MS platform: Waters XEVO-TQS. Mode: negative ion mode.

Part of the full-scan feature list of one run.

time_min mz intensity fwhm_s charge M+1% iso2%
3.34 265.105 1.8e6 24 - - -
3.38 135.911 2.0e6 45 - - -
3.38 152.109 2.0e6 66 - - -
3.43 498.951 2.3e6 34 - - -
3.43 119.009 1.6e6 24 - - -
3.51 89.046 2.1e6 76 - - -
3.51 146.539 2.0e6 32 - - -
3.60 449.597 2.3e6 53 - - -
3.60 232.711 2.1e6 32 - - -
3.65 146.923 3.7e6 16 - - -
3.65 146.859 3.2e6 13 - - -
3.65 93.208 1.9e6 82 - - -
3.65 156.783 1.6e6 87 - - -
3.69 146.667 3.3e6 29 - - -
3.69 117.025 2.4e6 26 - - -
3.69 180.471 1.7e6 21 - - -
3.73 62.155 5.9e6 24 - - -
3.73 164.658 3.9e6 21 - - -
3.73 282.710 3.3e6 21 - - -
3.73 89.174 2.4e6 103 - - -
3.73 89.110 2.4e6 18 - - -
3.73 59.402 2.0e6 32 - - -
3.73 499.015 1.8e6 50 - - -
3.73 269.010 1.7e6 34 - - -
3.73 152.045 1.6e6 53 - - -
3.78 114.528 1.7e6 53 - - -
3.78 128.165 1.6e6 18 - - -
3.82 283.414 4.3e6 55 - - -
3.82 283.926 1.6e6 55 - - -
3.87 61.963 6.2e6 87 - - -
3.87 164.722 3.7e6 45 - - -
3.87 156.847 2.1e6 58 - - -
3.87 140.457 2.0e6 45 - - -
3.87 255.886 2.0e6 13 - - -
3.91 256.334 1.7e6 66 - - -
3.95 89.302 2.0e6 24 - - -
3.95 141.417 1.9e6 18 - - -
3.95 116.833 1.8e6 24 - - -
4.00 136.680 2.3e6 40 - - -
4.00 451.006 1.7e6 124 - - -
4.04 89.238 2.3e6 42 - - -
4.04 116.769 1.8e6 90 - - -
4.04 477.891 1.7e6 84 - - -
4.08 119.073 1.9e6 47 - - -
4.13 137.064 1.8e6 66 - - -
4.13 136.744 1.8e6 50 - - -
4.17 164.722 4.5e6 79 - - -
4.17 146.795 3.3e6 18 - - -
4.17 120.674 2.4e6 34 - - -
4.17 269.202 2.1e6 32 - - -
4.17 123.683 1.9e6 16 - - -
4.22 164.593 3.8e6 24 - - -
4.22 120.994 3.6e6 18 - - -
4.22 165.298 3.4e6 42 - - -
4.22 171.700 1.8e6 45 - - -
4.30 164.850 6.9e6 18 - - -
4.30 62.091 6.2e6 290 - - -
4.30 164.786 5.6e6 79 - - -
4.30 121.058 2.9e6 45 - - -
4.30 146.475 1.9e6 16 - - -
4.30 186.873 1.7e6 61 - - -
4.35 165.234 6.2e6 21 - - -
4.35 165.170 5.7e6 116 - - -
4.35 187.001 1.8e6 24 - - -
4.39 164.658 5.0e6 34 - - -
4.39 92.888 1.8e6 16 - - -
4.39 450.750 1.8e6 18 - - -
4.44 227.014 2.0e6 37 - - -
4.44 255.822 1.7e6 34 - - -
4.48 255.886 1.6e6 13 - - -
4.52 147.244 3.4e6 13 - - -
4.52 146.603 3.0e6 18 - - -
4.52 120.930 2.4e6 26 - - -
4.52 147.179 1.9e6 34 - - -
4.52 151.917 1.7e6 47 - - -
4.52 498.439 1.6e6 55 - - -
4.57 165.106 6.7e6 50 - - -
4.57 121.186 2.5e6 61 - - -
4.57 128.165 1.7e6 32 - - -
4.66 283.478 2.9e6 82 - - -
4.66 255.694 2.2e6 58 - - -
4.70 123.619 2.0e6 13 - - -
4.70 117.153 1.8e6 40 - - -
4.70 169.011 1.7e6 42 - - -
4.74 164.914 6.2e6 92 - - -
4.74 121.122 3.2e6 53 - - -
4.74 164.465 2.9e6 11 - - -
4.74 165.810 1.8e6 16 - - -
4.74 478.595 1.8e6 32 - - -
4.79 173.108 2.7e6 45 - - -
4.79 498.823 2.5e6 18 - - -
4.79 115.040 2.4e6 61 - - -
4.79 136.616 1.8e6 24 - - -
4.79 116.897 1.7e6 84 - - -
4.83 216.835 3.0e6 37 - - -
4.88 187.065 1.8e6 55 - - -
4.92 341.029 2.0e6 47 - - -
4.92 114.592 1.7e6 53 - - -
4.96 477.763 1.6e6 140 - - -
5.01 340.901 2.3e6 13 - - -
5.01 119.009 1.7e6 29 - - -
5.09 254.670 2.8e6 71 - - -
5.09 450.750 2.6e6 13 - - -
5.09 283.670 2.2e6 18 - - -
5.09 158.768 1.9e6 24 - - -
5.14 116.833 2.2e6 58 - - -
5.14 255.758 1.9e6 26 - - -
5.18 265.297 1.7e6 37 - - -
5.23 114.976 2.3e6 34 - - -
5.27 121.314 2.3e6 18 - - -
5.27 120.738 2.0e6 21 - - -
5.27 135.911 1.8e6 37 - - -
5.36 137.128 2.4e6 18 - - -
5.36 180.343 2.0e6 55 - - -
5.45 216.450 2.0e6 13 - - -
5.45 89.174 1.7e6 21 - - -
5.45 451.134 1.6e6 95 - - -
5.49 216.514 2.3e6 29 - - -
5.49 146.923 1.8e6 50 - - -
5.49 450.942 1.7e6 13 - - -
5.58 146.859 4.0e6 11 - - -
5.58 146.987 2.3e6 45 - - -
5.62 88.726 1.6e6 71 - - -
5.67 451.390 1.7e6 37 - - -
5.71 147.051 1.7e6 32 - - -
5.71 201.086 1.7e6 129 - - -
5.75 114.720 3.3e6 21 - - -
5.75 120.802 2.6e6 82 - - -
5.75 211.009 2.1e6 29 - - -
5.80 94.872 1.9e6 40 - - -
5.80 498.695 1.8e6 58 - - -
5.80 117.089 1.8e6 26 - - -
5.84 254.798 3.9e6 21 - - -
5.84 172.916 2.2e6 21 - - -
5.84 137.192 2.0e6 66 - - -
5.89 116.576 2.2e6 18 - - -
5.89 120.738 1.9e6 21 - - -
5.89 136.936 1.8e6 55 - - -
5.93 141.353 2.1e6 34 - - -
5.97 120.866 2.1e6 26 - - -
5.97 136.808 2.1e6 21 - - -
5.97 146.667 1.8e6 18 - - -
6.02 114.912 3.0e6 13 - - -
6.02 283.542 2.4e6 26 - - -
6.06 115.168 2.3e6 13 - - -
6.06 117.153 2.1e6 11 - - -
6.06 118.561 2.0e6 18 - - -
6.15 197.116 2.4e6 21 - - -
6.15 128.101 2.2e6 21 - - -
6.19 173.108 2.6e6 13 - - -
6.24 283.350 2.9e6 21 - - -
6.24 214.978 2.0e6 32 - - -
6.32 114.528 2.1e6 21 - - -
6.32 154.734 1.9e6 47 - - -
6.32 255.566 1.8e6 13 - - -
6.32 201.022 1.7e6 45 - - -
6.37 62.347 1.7e6 32 - - -
6.41 240.906 1.7e6 24 - - -
6.41 136.104 1.6e6 24 - - -
6.46 498.503 2.0e6 45 - - -
6.46 498.631 1.6e6 42 - - -
6.59 150.509 2.6e6 29 - - -
6.59 266.833 1.9e6 13 - - -
6.59 172.468 1.8e6 90 - - -
6.63 116.704 1.6e6 53 - - -
6.68 173.172 2.5e6 21 - - -
6.68 208.960 1.7e6 37 - - -
6.68 155.182 1.6e6 37 - - -
6.72 165.234 3.9e6 26 - - -
6.72 195.004 2.5e6 16 - - -
6.72 121.250 2.2e6 24 - - -
6.76 197.052 1.6e6 69 - - -
6.90 256.206 1.6e6 24 - - -
7.11 136.872 2.2e6 29 - - -
7.16 121.314 2.1e6 26 - - -
7.20 165.298 2.8e6 87 - - -
7.20 240.842 2.4e6 26 - - -
7.20 118.753 1.9e6 24 - - -
7.20 118.817 1.8e6 40 - - -
7.20 286.679 1.7e6 29 - - -
7.25 96.729 4.7e6 13 - - -
7.25 96.921 4.6e6 18 - - -
7.25 165.106 4.6e6 42 - - -
7.25 96.537 3.9e6 13 - - -
7.25 195.004 3.1e6 18 - - -
7.25 97.241 2.8e6 24 - - -
7.25 164.465 2.5e6 55 - - -
7.25 62.283 2.3e6 42 - - -
7.25 216.450 1.6e6 29 - - -
7.29 96.793 3.8e6 16 - - -
7.29 96.857 3.5e6 11 - - -
7.29 97.049 3.3e6 16 - - -
7.29 97.113 3.1e6 16 - - -
7.29 96.665 3.0e6 16 - - -
7.29 217.219 2.9e6 26 - - -
7.29 117.089 2.3e6 11 - - -
7.29 96.601 2.2e6 26 - - -
7.29 240.714 2.1e6 26 - - -
7.29 241.034 2.1e6 16 - - -
7.33 164.978 7.4e6 29 - - -
7.33 96.985 5.3e6 16 - - -
7.33 97.177 4.9e6 21 - - -
7.33 165.042 4.8e6 34 - - -
7.33 140.841 3.3e6 24 - - -
7.33 194.555 2.6e6 40 - - -
7.33 96.473 2.5e6 16 - - -
7.33 121.186 2.4e6 40 - - -
7.33 216.707 2.3e6 24 - - -
7.33 240.906 2.0e6 26 - - -
7.33 137.256 1.7e6 26 - - -
7.38 164.722 4.7e6 63 - - -
7.38 164.658 4.4e6 42 - - -
7.38 164.529 3.5e6 40 - - -
7.38 217.283 2.7e6 34 - - -
7.38 175.029 1.9e6 34 - - -
7.38 120.674 1.8e6 34 - - -
7.38 194.491 1.8e6 34 - - -
7.38 264.977 1.7e6 58 - - -
7.42 165.362 2.7e6 16 - - -
7.42 136.936 1.9e6 76 - - -
7.42 127.845 1.8e6 18 - - -
7.42 120.738 1.7e6 97 - - -
7.55 194.684 2.1e6 16 - - -
7.60 232.967 2.4e6 21 - - -
7.60 136.680 1.6e6 103 - - -
7.64 217.155 3.9e6 13 - - -
7.64 217.027 2.4e6 50 - - -
7.69 58.442 3.1e6 32 - - -
7.69 154.926 2.4e6 105 - - -
7.69 127.909 1.9e6 47 - - -
7.73 233.096 2.1e6 26 - - -
7.73 266.705 1.7e6 18 - - -
7.77 292.953 2.1e6 29 - - -
7.82 172.468 2.9e6 32 - - -
7.82 118.945 2.6e6 21 - - -
7.82 154.670 2.0e6 13 - - -
7.82 265.105 1.9e6 34 - - -
7.86 216.963 3.6e6 18 - - -
7.86 154.734 3.1e6 24 - - -
7.86 154.478 1.7e6 11 - - -
7.91 115.104 2.6e6 24 - - -
7.91 116.576 2.0e6 16 - - -
7.91 196.796 1.8e6 21 - - -
7.95 140.521 1.6e6 32 - - -
7.95 157.039 1.6e6 16 - - -
7.99 216.450 1.6e6 40 - - -
8.08 216.835 2.4e6 71 - - -
8.08 154.606 1.8e6 29 - - -
8.08 128.165 1.7e6 26 - - -
8.12 282.646 2.3e6 16 - - -
8.12 128.037 2.3e6 18 - - -
8.12 154.798 2.2e6 124 - - -
8.12 175.157 1.8e6 26 - - -
8.12 195.196 1.8e6 21 - - -
8.12 293.081 1.7e6 40 - - -
8.17 136.808 2.6e6 13 - - -
8.17 119.137 2.1e6 21 - - -
8.17 127.717 1.6e6 34 - - -
8.21 209.152 2.2e6 42 - - -
8.21 208.768 2.2e6 18 - - -
8.21 196.924 2.0e6 45 - - -
8.30 137.128 1.7e6 13 - - -
8.34 196.860 2.3e6 21 - - -
8.34 117.025 2.1e6 50 - - -
8.34 196.988 2.0e6 90 - - -
8.34 196.732 1.6e6 92 - - -
8.39 95.192 4.0e6 132 - - -
8.39 264.849 3.1e6 37 - - -
8.43 95.000 4.9e6 66 - - -
8.43 172.980 4.5e6 82 - - -
8.43 194.748 2.4e6 29 - - -
8.48 172.724 4.6e6 45 - - -
8.48 233.031 2.7e6 71 - - -
8.48 119.201 2.1e6 61 - - -
8.48 127.845 1.7e6 45 - - -
8.48 293.017 1.6e6 26 - - -
8.48 179.959 1.6e6 18 - - -
8.52 164.914 4.0e6 29 - - -
8.56 216.963 3.0e6 16 - - -
8.56 154.862 2.9e6 26 - - -
8.56 265.297 2.4e6 24 - - -
8.56 292.697 1.6e6 26 - - -
8.61 232.711 2.9e6 34 - - -
8.61 286.743 2.1e6 53 - - -
8.61 120.674 1.8e6 42 - - -
8.65 232.583 2.1e6 63 - - -
8.65 164.465 2.0e6 69 - - -
8.70 173.172 5.5e6 11 - - -
8.70 172.788 4.9e6 34 - - -
8.70 172.916 4.3e6 87 - - -
8.70 172.660 4.0e6 58 - - -
8.70 232.647 2.2e6 21 - - -
8.70 155.054 1.8e6 53 - - -
8.74 172.852 4.1e6 55 - - -
8.74 195.068 2.2e6 18 - - -
8.74 172.404 2.1e6 45 - - -
8.78 172.596 3.4e6 26 - - -
8.78 172.532 2.8e6 50 - - -
8.78 216.642 2.3e6 13 - - -
8.78 116.769 2.3e6 11 - - -
8.78 233.160 1.9e6 126 - - -
8.78 287.063 1.6e6 76 - - -
8.83 194.812 3.3e6 21 - - -
8.83 196.796 2.2e6 18 - - -
8.87 194.684 3.0e6 29 - - -
8.87 216.578 2.2e6 32 - - -
8.87 232.775 2.2e6 53 - - -
8.87 116.640 1.7e6 29 - - -
8.92 117.153 2.3e6 16 - - -
8.92 94.424 2.2e6 42 - - -
8.92 286.551 2.0e6 29 - - -
8.92 210.945 1.8e6 69 - - -
8.92 194.427 1.8e6 61 - - -
8.96 194.619 2.8e6 74 - - -
8.96 197.180 2.3e6 40 - - -
8.96 155.118 2.2e6 63 - - -
8.96 210.817 1.8e6 21 - - -
8.96 117.217 1.6e6 40 - - -
9.00 173.044 4.5e6 16 - - -
9.00 195.004 3.7e6 45 - - -
9.00 208.896 3.0e6 58 - - -
9.00 232.903 2.7e6 13 - - -
9.00 196.604 2.3e6 16 - - -
9.00 232.519 2.3e6 32 - - -
9.00 194.491 2.2e6 50 - - -
9.00 209.024 2.1e6 42 - - -
9.00 128.101 2.0e6 34 - - -
9.00 208.576 2.0e6 69 - - -
9.00 197.052 1.7e6 61 - - -
9.05 164.722 4.5e6 26 - - -
9.05 173.108 3.3e6 95 - - -
9.05 286.871 2.6e6 18 - - -
9.05 210.753 2.3e6 11 - - -
9.05 255.566 1.7e6 29 - - -
9.05 264.593 1.6e6 71 - - -
9.05 292.569 1.6e6 34 - - -
9.09 194.940 3.3e6 82 - - -
9.09 210.625 2.2e6 18 - - -
9.13 173.236 2.7e6 42 - - -
9.18 194.876 3.0e6 55 - - -
9.18 233.096 2.5e6 21 - - -
9.18 194.555 2.5e6 42 - - -
9.18 232.839 2.2e6 98 - - -
9.18 116.961 1.9e6 29 - - -
9.18 286.487 1.7e6 34 - - -
9.22 173.300 2.2e6 40 - - -
9.27 94.936 7.2e6 79 - - -
9.27 95.128 6.1e6 71 - - -
9.27 95.064 5.8e6 24 - - -
9.27 195.132 3.0e6 24 - - -
9.27 136.680 1.9e6 32 - - -
9.31 154.990 3.7e6 37 - - -
9.31 195.196 2.5e6 40 - - -
9.35 208.832 2.8e6 37 - - -
9.40 94.680 3.9e6 155 - - -
9.40 208.960 2.3e6 24 - - -
9.44 94.872 5.1e6 142 - - -
9.44 94.552 4.6e6 45 - - -
9.44 264.977 3.2e6 18 - - -
9.49 76.753 2.0e6 45 - - -
9.49 118.689 1.7e6 21 - - -
9.53 94.808 6.4e6 45 - - -
9.53 94.744 5.5e6 71 - - -
9.53 94.488 3.4e6 26 - - -
9.57 95.256 3.7e6 47 - - -
9.71 94.616 3.9e6 134 - - -
9.71 140.905 3.1e6 16 - - -
9.71 95.320 2.7e6 11 - - -
9.71 119.265 2.4e6 32 - - -
9.71 256.526 1.9e6 37 - - -
9.71 216.899 1.8e6 16 - - -
9.75 119.137 3.2e6 18 - - -
9.75 172.852 2.7e6 21 - - -
9.75 118.881 2.7e6 34 - - -
9.75 119.201 2.6e6 34 - - -
9.75 265.297 1.7e6 71 - - -
9.79 264.913 2.2e6 37 - - -
9.79 118.625 2.1e6 24 - - -
9.88 266.769 2.1e6 37 - - -
9.88 498.439 1.7e6 66 - - -
9.88 152.173 1.6e6 18 - - -
9.88 116.961 1.6e6 26 - - -
9.97 498.951 2.3e6 24 - - -
10.01 140.585 2.5e6 18 - - -
10.01 266.961 2.3e6 63 - - -
10.01 264.721 2.2e6 92 - - -
10.06 498.567 2.1e6 58 - - -
10.06 264.593 2.1e6 29 - - -
10.06 265.361 1.6e6 124 - - -
10.10 92.631 2.8e6 16 - - -
10.10 172.916 1.7e6 11 - - -
10.10 252.877 1.7e6 29 - - -
10.10 292.889 1.6e6 24 - - -
10.14 284.182 1.9e6 37 - - -
10.14 267.218 1.6e6 50 - - -
10.14 422.200 1.6e6 37 - - -
10.19 118.817 2.4e6 74 - - -
10.19 479.299 2.3e6 26 - - -
10.19 76.817 1.6e6 40 - - -
10.23 114.784 1.8e6 69 - - -
